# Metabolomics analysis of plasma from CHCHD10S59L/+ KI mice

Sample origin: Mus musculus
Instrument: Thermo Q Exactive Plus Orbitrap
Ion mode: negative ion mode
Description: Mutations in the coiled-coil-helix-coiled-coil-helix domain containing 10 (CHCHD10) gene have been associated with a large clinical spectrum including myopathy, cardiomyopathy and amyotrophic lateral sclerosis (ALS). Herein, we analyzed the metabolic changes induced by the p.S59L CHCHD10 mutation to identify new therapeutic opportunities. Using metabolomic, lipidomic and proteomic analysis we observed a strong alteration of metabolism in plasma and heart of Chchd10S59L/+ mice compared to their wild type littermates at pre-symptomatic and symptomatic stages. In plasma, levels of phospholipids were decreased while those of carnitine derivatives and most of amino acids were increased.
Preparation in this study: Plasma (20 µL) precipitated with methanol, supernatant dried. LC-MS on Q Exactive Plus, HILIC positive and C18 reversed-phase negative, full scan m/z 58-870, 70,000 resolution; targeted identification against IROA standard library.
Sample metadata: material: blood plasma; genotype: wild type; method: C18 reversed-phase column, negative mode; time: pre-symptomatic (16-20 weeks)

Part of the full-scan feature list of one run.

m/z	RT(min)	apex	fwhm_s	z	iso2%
242.080	0.86	6.7e5	4	-	-
114.030	0.86	5.4e5	2	-	-
315.094	0.86	4.9e5	1	-	-
104.953	0.86	4.9e5	1	-	-
317.979	0.86	4.5e5	2	-	-
243.919	0.86	3.3e5	1	-	-
303.024	0.86	3.1e5	2	-	-
260.872	0.86	2.9e5	1	-	-
182.928	0.86	1.9e5	2	-	-
272.066	0.86	1.5e5	2	-	-
396.992	0.86	1.0e6	2	-	-
99.924	0.86	7.7e5	3	-	-
227.944	0.86	6.4e5	3	-	-
211.970	0.86	4.8e5	2	-	-
371.948	0.86	4.8e5	2	-	-
193.013	0.86	4.2e5	2	-	-
425.878	0.86	4.0e5	3	-	-
282.919	0.86	4.0e5	2	-	-
363.878	0.86	3.9e5	2	-	-
424.032	0.86	3.8e5	2	-	-
163.024	0.86	3.4e5	4	-	-
221.984	0.86	3.3e5	2	-	-
267.945	0.86	3.3e5	2	-	-
427.922	0.86	3.1e5	1	-	-
181.965	0.86	2.5e5	2	-	-
120.927	0.86	2.2e5	3	-	-
267.073	0.86	2.0e5	3	-	-
162.040	0.86	2.0e5	2	-	-
296.992	0.86	2.0e5	3	-	-
113.925	0.86	1.9e5	2	-	-
313.950	0.86	1.8e5	1	-	-
393.930	0.86	1.8e5	2	-	-
257.055	0.86	1.8e5	2	-	-
368.060	0.86	1.6e5	2	-	-
349.901	0.86	1.6e5	1	-	-
387.922	0.87	9.8e5	2	-	-
256.059	0.87	7.8e5	3	-	-
255.014	0.87	6.9e5	2	-	-
292.073	0.87	6.2e5	3	-	-
380.896	0.87	6.1e5	2	-	-
259.940	0.87	5.7e5	3	-	-
403.896	0.87	5.7e5	2	-	-
409.904	0.87	5.1e5	2	-	-
325.922	0.87	4.6e5	2	-	-
439.087	0.87	4.5e5	2	-	-
507.881	0.87	4.0e5	2	-	-
347.904	0.87	3.7e5	2	-	-
294.070	0.87	2.9e5	2	-	-
523.855	0.87	2.9e5	2	-	-
532.925	0.87	2.6e5	2	-	-
231.028	0.87	2.6e5	2	-	-
169.954	0.87	2.3e5	1	-	-
219.045	0.87	1.9e5	1	-	-
402.878	0.87	1.9e5	1	-	-
483.837	0.87	1.7e5	1	-	-
472.821	0.87	1.0e6	1	-	-
488.795	0.87	7.9e5	2	-	-
158.925	0.87	7.2e5	2	-	-
209.030	0.87	6.8e5	2	-	-
341.895	0.87	6.1e5	2	-	-
434.865	0.87	6.1e5	1	-	-
608.754	0.87	4.8e5	1	-	-
285.096	0.87	4.1e5	3	-	-
231.062	0.87	3.9e5	2	-	-
191.985	0.87	3.7e5	4	-	-
470.925	0.87	3.2e5	2	-	-
456.847	0.87	3.1e5	2	-	-
324.094	0.87	2.8e5	2	-	-
548.899	0.87	2.7e5	2	-	-
258.057	0.87	2.6e5	2	-	-
197.895	0.87	2.6e5	1	-	-
592.780	0.87	2.3e5	1	-	-
333.060	0.87	2.2e5	4	-	-
258.039	0.87	2.1e5	1	-	-
384.000	0.87	1.9e5	2	-	-
318.877	0.87	1.8e5	2	-	-
163.017	0.87	1.6e5	2	-	-
274.888	0.88	1.1e6	2	-	-
428.857	0.88	9.5e5	2	-	-
305.919	0.88	7.9e5	4	-	-
466.813	0.88	7.8e5	1	-	-
426.794	0.88	7.4e5	2	-	-
412.883	0.88	7.4e5	2	-	-
292.924	0.88	7.4e5	2	-	-
98.973	0.88	6.8e5	2	-	-
348.820	0.88	6.2e5	2	-	-
410.820	0.88	5.4e5	2	-	-
586.772	0.88	4.8e5	1	-	-
548.816	0.88	4.6e5	1	-	-
234.900	0.88	4.6e5	2	-	-
339.898	0.88	4.5e5	2	-	-
261.806	0.88	4.4e5	2	-	-
178.884	0.88	4.0e5	1	-	-
570.798	0.88	3.7e5	1	-	-
504.769	0.88	3.2e5	1	-	-
523.058	0.88	3.0e5	2	-	-
381.812	0.88	2.9e5	2	-	-
412.818	0.88	2.8e5	1	-	-
343.893	0.88	2.8e5	1	-	-
408.925	0.88	2.7e5	1	-	-
